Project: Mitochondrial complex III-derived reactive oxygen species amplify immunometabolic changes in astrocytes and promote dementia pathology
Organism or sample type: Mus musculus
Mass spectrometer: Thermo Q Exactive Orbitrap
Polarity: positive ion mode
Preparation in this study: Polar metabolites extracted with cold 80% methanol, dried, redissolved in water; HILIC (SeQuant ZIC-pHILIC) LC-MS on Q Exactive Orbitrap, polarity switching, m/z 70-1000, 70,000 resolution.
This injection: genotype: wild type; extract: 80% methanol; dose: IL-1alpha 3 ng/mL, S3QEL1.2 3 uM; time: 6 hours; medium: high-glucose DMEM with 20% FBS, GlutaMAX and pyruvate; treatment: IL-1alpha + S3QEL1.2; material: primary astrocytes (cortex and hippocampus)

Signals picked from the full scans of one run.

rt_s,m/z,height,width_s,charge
605,233.063,5.2e4,11,-
605,812.611,4.7e4,16,-
606,535.235,3.9e5,11,1
606,139.050,2.6e5,21,-
606,311.146,2.4e5,7,-
606,115.087,2.0e5,8,-
606,333.128,1.4e5,8,-
606,217.067,1.2e5,11,-
606,262.077,8.0e4,15,-
606,98.060,7.0e4,14,-
606,420.119,5.1e4,12,-
607,344.090,4.5e5,12,-
607,261.093,3.1e5,11,-
607,424.129,3.1e5,8,-
607,214.067,2.1e5,13,-
607,318.129,1.9e5,11,-
607,500.111,1.8e5,8,-
607,115.095,1.3e5,19,-
608,362.155,4.6e5,11,1
608,488.177,4.5e5,14,1
608,441.156,4.3e5,13,1
608,781.305,4.3e5,9,1
608,521.193,3.9e5,11,1
608,112.087,3.8e5,16,-
608,111.055,3.4e5,19,-
608,734.568,3.3e5,22,-
608,91.052,2.7e5,13,-
608,522.106,1.9e5,8,-
608,272.017,1.7e5,13,-
608,158.165,1.7e5,22,-
608,146.980,1.7e5,9,-
608,218.150,1.6e5,7,-
608,146.081,1.6e5,19,-
608,97.076,1.5e5,7,-
608,262.128,1.1e5,12,-
608,369.060,6.2e4,12,-
609,138.066,3.9e5,18,-
609,218.113,3.4e5,12,-
609,322.098,3.2e5,16,1
609,590.197,2.8e5,12,1
609,156.026,2.7e5,12,-
609,182.081,2.6e5,19,-
609,366.115,2.2e5,7,-
609,367.065,1.9e5,16,-
609,88.112,1.7e5,58,-
609,160.060,1.7e5,11,-
609,93.045,1.6e5,8,-
609,308.114,1.6e5,8,-
609,213.071,1.1e5,6,-
610,90.058,4.3e5,8,-
610,107.070,2.4e5,460,-
610,199.056,1.8e5,19,-
610,157.087,1.6e5,9,-
610,502.161,1.5e5,6,-
610,330.096,6.4e4,15,-
612,406.131,3.2e5,14,-
612,142.948,3.2e5,20,-
612,291.021,2.5e5,11,-
612,156.052,1.9e5,12,-
612,389.345,1.5e5,18,-
612,813.681,1.3e5,11,-
612,389.098,1.2e5,6,-
612,811.602,1.2e5,14,-
612,150.058,1.2e5,14,-
613,177.123,4.5e5,15,-
613,511.155,3.9e5,8,1
613,130.050,3.0e5,7,-
613,84.081,1.6e5,28,-
613,250.051,1.6e5,8,-
613,782.567,1.5e5,9,-
613,788.613,1.4e5,16,-
613,786.599,1.3e5,12,-
613,97.040,9.6e4,28,-
613,281.029,9.4e4,12,-
613,152.071,8.4e4,12,-
614,218.045,3.3e5,8,-
614,312.059,2.4e5,11,-
614,467.136,2.4e5,8,-
614,321.016,1.8e5,8,-
614,356.076,1.0e5,7,-
614,253.051,9.8e4,9,-
614,99.055,9.6e4,21,-
614,166.054,9.4e4,6,-
614,293.084,8.1e4,6,-
614,263.073,7.9e4,8,-
614,609.131,7.6e4,6,-
614,127.058,4.1e4,7,-
615,302.134,4.9e5,11,-
615,407.075,4.5e5,14,1
615,241.016,4.5e5,8,-
615,128.070,3.4e5,18,-
615,179.037,2.3e5,9,-
615,259.092,2.3e5,12,-
615,324.116,2.0e5,8,-
615,351.068,2.0e5,9,-
615,478.139,1.9e5,7,-
615,322.106,1.9e5,9,-
615,156.102,1.9e5,16,-
615,338.993,1.9e5,6,-
615,523.144,1.0e5,5,-
615,309.014,1.0e5,6,-
615,137.046,9.1e4,36,-
615,160.108,8.3e4,7,-
615,112.076,8.1e4,8,-
615,176.092,7.2e4,11,-
616,350.035,3.7e5,7,1
616,320.058,3.5e5,7,-
616,282.042,2.5e5,6,-
616,298.076,2.0e5,7,-
616,319.061,1.2e5,6,-
616,406.079,1.2e5,13,-
616,703.573,1.2e5,8,-
616,251.967,9.5e4,8,-
616,579.150,9.3e4,6,-
616,122.096,9.1e4,12,-
616,360.974,9.1e4,5,-
616,783.570,8.5e4,5,-
616,76.039,6.9e4,22,-
616,248.112,6.5e4,5,-
618,190.107,3.1e5,18,-
618,262.998,2.6e5,6,-
618,367.120,1.5e5,9,-
618,166.097,1.3e5,11,-
618,469.078,1.3e5,4,-
618,284.992,1.2e5,5,-
618,278.124,1.1e5,7,-
618,179.093,9.9e4,74,-
618,266.115,9.4e4,6,-
618,149.071,8.1e4,19,-
618,810.131,6.8e4,5,-
618,264.994,6.1e4,5,-
618,809.585,5.6e4,11,-
618,230.139,5.1e4,15,-
619,171.112,4.5e5,27,-
619,235.041,4.3e5,5,-
619,185.032,4.0e5,5,-
619,312.116,3.6e5,6,-
619,194.084,3.0e5,13,-
619,219.097,2.7e5,4,-
619,336.087,2.7e5,5,-
619,214.091,2.1e5,6,-
619,264.107,2.1e5,8,-
619,308.091,1.8e5,9,-
619,366.030,1.8e5,5,-
619,365.105,1.7e5,9,-
619,446.159,1.7e5,5,-
619,732.552,1.5e5,12,-
619,263.010,1.4e5,6,-
619,362.083,1.4e5,6,-
619,251.123,1.3e5,14,-
619,88.076,1.2e5,7,-
619,731.604,1.2e5,5,-
619,188.004,1.2e5,5,-
619,265.085,1.0e5,7,-
619,144.077,9.3e4,6,-
619,122.071,9.2e4,7,-
619,144.048,9.1e4,7,-
619,90.091,8.0e4,9,-
619,106.086,8.0e4,6,-
619,124.059,7.4e4,31,-
619,94.052,7.0e4,8,-
619,181.162,6.6e4,6,-
619,135.055,5.6e4,13,-
619,151.097,5.3e4,11,-
620,330.139,3.9e5,6,-
620,367.149,3.8e5,15,1
620,213.098,3.3e5,6,-
620,145.049,3.0e5,7,-
620,162.076,3.0e5,25,-
620,151.053,2.9e5,9,-
620,386.146,2.6e5,5,-
620,239.139,2.4e5,6,-
620,111.026,2.3e5,7,-
620,74.096,2.0e5,15,-
620,214.049,2.0e5,8,-
620,154.044,1.9e5,33,-
620,204.086,1.9e5,7,-
620,127.039,1.8e5,11,-
620,215.069,1.8e5,5,-
620,211.012,1.7e5,5,-
620,111.025,1.3e5,11,-
620,185.960,1.3e5,4,-
620,122.027,8.2e4,8,-
620,111.044,6.4e4,9,-
620,241.154,3.9e4,6,-
621,316.982,1.6e5,5,-
621,182.033,1.0e5,5,-
621,138.055,7.7e4,16,-
621,165.114,5.2e4,6,-
621,97.016,4.3e4,5,-
622,605.061,4.6e5,21,1
622,194.009,3.6e5,26,-
622,79.450,3.5e5,21,-
622,196.007,3.1e5,9,-
622,344.041,2.7e5,14,-
622,603.064,2.2e5,21,-
622,664.056,2.0e5,21,-
622,79.449,1.4e5,20,-
622,714.563,1.2e5,15,-
622,666.054,8.8e4,7,-
622,553.557,8.0e4,8,-
622,186.076,7.5e4,6,-
622,79.670,7.5e4,11,-
622,79.894,7.4e4,15,-
622,78.783,7.2e4,11,-
623,79.228,4.4e5,22,-
623,79.006,3.8e5,22,-
623,181.037,3.5e5,26,-
623,447.050,2.5e5,6,-
623,79.672,1.8e5,13,-
623,79.227,1.8e5,21,-
623,78.784,1.7e5,12,-
623,452.044,1.6e5,7,-
623,289.041,1.6e5,9,-
623,79.005,1.5e5,20,-
623,138.068,1.3e5,5,-
623,311.548,1.1e5,5,-
623,449.047,8.6e4,5,-
625,366.132,2.8e5,12,-
625,874.073,2.6e5,9,-
625,505.048,1.9e5,7,-
625,397.044,1.8e5,19,-
625,232.043,1.6e5,18,-
625,419.551,1.5e5,14,-
625,420.550,1.2e5,7,-
625,139.050,1.1e5,4,-
625,120.081,1.1e5,5,-
625,558.049,9.7e4,6,-
626,395.047,4.8e5,20,-
626,76.076,4.6e5,11,-
626,607.057,4.0e5,13,-
626,495.062,3.9e5,22,-
626,556.053,3.2e5,13,-
626,783.080,2.8e5,7,-
626,609.054,2.8e5,11,-
626,114.066,2.7e5,6,-
626,126.027,2.2e5,9,-
626,723.051,2.0e5,19,-
626,781.084,2.0e5,5,-
626,126.017,1.9e5,4,-
626,787.073,1.7e5,8,-
626,871.075,1.6e5,9,-
626,88.063,1.4e5,8,-
626,611.052,1.3e5,6,-
627,127.021,3.4e5,13,-
627,110.060,3.2e5,16,-
627,230.044,3.1e5,11,-
627,96.044,3.0e5,58,-
627,339.047,2.5e5,12,-
627,130.010,2.5e5,15,-
627,337.050,1.8e5,7,-
627,712.566,1.6e5,8,-
628,387.035,4.6e5,6,-
628,376.051,3.7e5,7,-
628,117.066,3.6e5,15,-
628,85.052,3.3e5,13,-
628,172.073,3.1e5,7,-
628,108.011,2.2e5,7,-
628,713.565,1.9e5,6,-
628,127.019,1.1e5,19,-
628,80.049,9.7e4,14,-
629,190.118,4.7e5,12,-
629,785.077,3.2e5,9,-
629,872.075,3.0e5,23,-
629,314.032,2.4e5,11,-
629,795.056,2.3e5,10,-
629,147.322,1.2e5,9,-
630,662.060,4.5e5,23,-
630,876.069,3.6e5,14,-
630,648.060,1.4e5,8,-
630,102.078,1.2e5,14,-
630,710.569,1.2e5,12,-
630,366.548,7.2e4,13,-
632,112.039,3.4e5,13,-
632,75.031,3.3e5,9,-
632,656.068,2.8e5,20,-
632,273.018,1.2e5,12,-
633,522.120,3.3e5,6,-
633,151.047,3.0e5,12,-
633,873.074,2.8e5,12,-
633,74.023,2.4e5,12,-
633,456.181,1.1e5,9,-
634,420.014,2.9e5,9,-
634,337.051,1.2e5,12,-
635,87.044,3.2e5,11,-
635,201.015,3.1e5,15,-
635,173.080,2.6e5,15,-
635,147.118,2.0e5,15,-
635,505.047,1.9e5,4,-
635,332.095,1.9e5,9,-
636,86.060,3.8e5,12,-
636,875.070,2.5e5,22,-
636,189.030,1.9e5,27,-
636,713.565,1.7e5,4,-
636,549.064,1.5e5,5,-
636,604.062,1.3e5,11,-
637,319.133,1.3e5,12,-
637,420.549,7.0e4,9,-
639,159.157,1.6e5,11,-
639,185.960,1.3e5,8,-
639,120.081,1.2e5,17,-
639,553.557,1.1e5,6,-
639,295.000,1.1e5,7,-
641,86.096,2.1e5,27,-
641,289.040,1.1e5,7,-
641,154.980,9.7e4,8,-
641,248.035,8.9e4,11,-
641,198.004,4.4e4,6,-
642,147.103,1.7e5,11,-
642,333.085,9.1e4,13,-
642,150.057,8.7e4,7,-
642,227.944,8.2e4,5,-
643,168.043,1.9e5,11,-
643,211.012,1.0e5,11,-
643,176.961,7.3e4,7,-
643,358.146,7.2e4,5,-
643,234.040,6.8e4,7,-
645,302.070,1.7e5,6,-
645,182.033,1.5e5,11,-
645,342.139,1.4e5,9,-
645,371.550,1.4e5,9,-
645,811.110,9.0e4,12,-
645,88.076,8.9e4,13,-
645,418.552,7.8e4,7,-
645,184.030,6.6e4,9,-
645,150.000,5.8e4,5,-
645,136.075,3.9e4,7,-
646,542.068,3.0e5,13,-
646,87.055,1.9e5,12,-
646,708.078,1.7e5,9,-
646,325.112,1.2e5,11,-
646,258.117,1.1e5,15,-
646,127.039,8.4e4,13,-
646,240.142,7.1e4,11,-
646,737.611,6.9e4,6,-
646,157.061,6.9e4,14,-
646,226.116,6.6e4,5,-
647,233.113,2.7e5,13,-
647,73.789,2.0e5,12,-
647,201.054,1.8e5,7,-
647,116.034,1.6e5,11,-
647,148.096,1.3e5,21,-
647,181.108,1.0e5,8,-
647,148.086,9.9e4,6,-
647,73.788,8.9e4,13,-
647,89.060,7.2e4,13,-
647,98.060,7.2e4,8,-
647,200.068,7.1e4,5,-
648,675.101,2.8e5,9,2
648,210.087,2.8e5,14,-
648,79.029,1.6e5,195,-
648,76.037,1.5e5,5,-
648,390.050,1.5e5,8,-
648,198.088,9.8e4,8,-
648,524.057,7.5e4,14,-
648,180.062,6.1e4,6,-
648,108.044,3.8e4,13,-
649,146.045,3.0e5,11,-
649,451.074,2.8e5,9,-
649,323.144,2.0e5,13,-
649,77.036,1.8e5,9,-
649,350.101,1.5e5,9,-
649,80.948,1.4e5,9,-
649,384.548,1.3e5,8,-
649,119.058,1.3e5,12,-
649,273.108,1.1e5,9,-
649,362.083,9.2e4,17,-
649,385.041,8.4e4,9,-
649,162.112,8.3e4,17,-
649,139.050,7.8e4,20,-
649,151.071,7.6e4,6,-
649,209.103,6.8e4,7,-
649,145.049,6.0e4,7,-
650,360.149,4.7e5,17,1
650,154.044,3.4e5,415,-
650,204.134,2.9e5,14,-
650,182.081,2.7e5,24,-
650,320.036,2.6e5,9,-
650,288.105,2.3e5,15,-
650,228.111,2.0e5,13,-
650,320.091,2.0e5,12,-
650,413.102,1.7e5,7,-
650,137.046,1.3e5,6,-
650,217.060,1.3e5,11,-
650,147.124,1.1e5,8,-
650,161.128,1.1e5,9,-
650,134.081,8.5e4,17,-
650,313.052,6.6e4,13,-
650,667.124,3.5e4,11,-
652,249.095,4.9e5,12,-
652,246.156,2.4e5,13,-
652,879.171,2.0e5,9,-
652,122.027,1.9e5,17,-
652,289.048,1.8e5,14,-
652,265.069,1.6e5,14,-
652,189.087,1.3e5,9,-
652,312.177,1.2e5,9,-
652,345.126,1.2e5,8,-
652,163.053,8.9e4,17,-
652,154.016,8.6e4,8,-
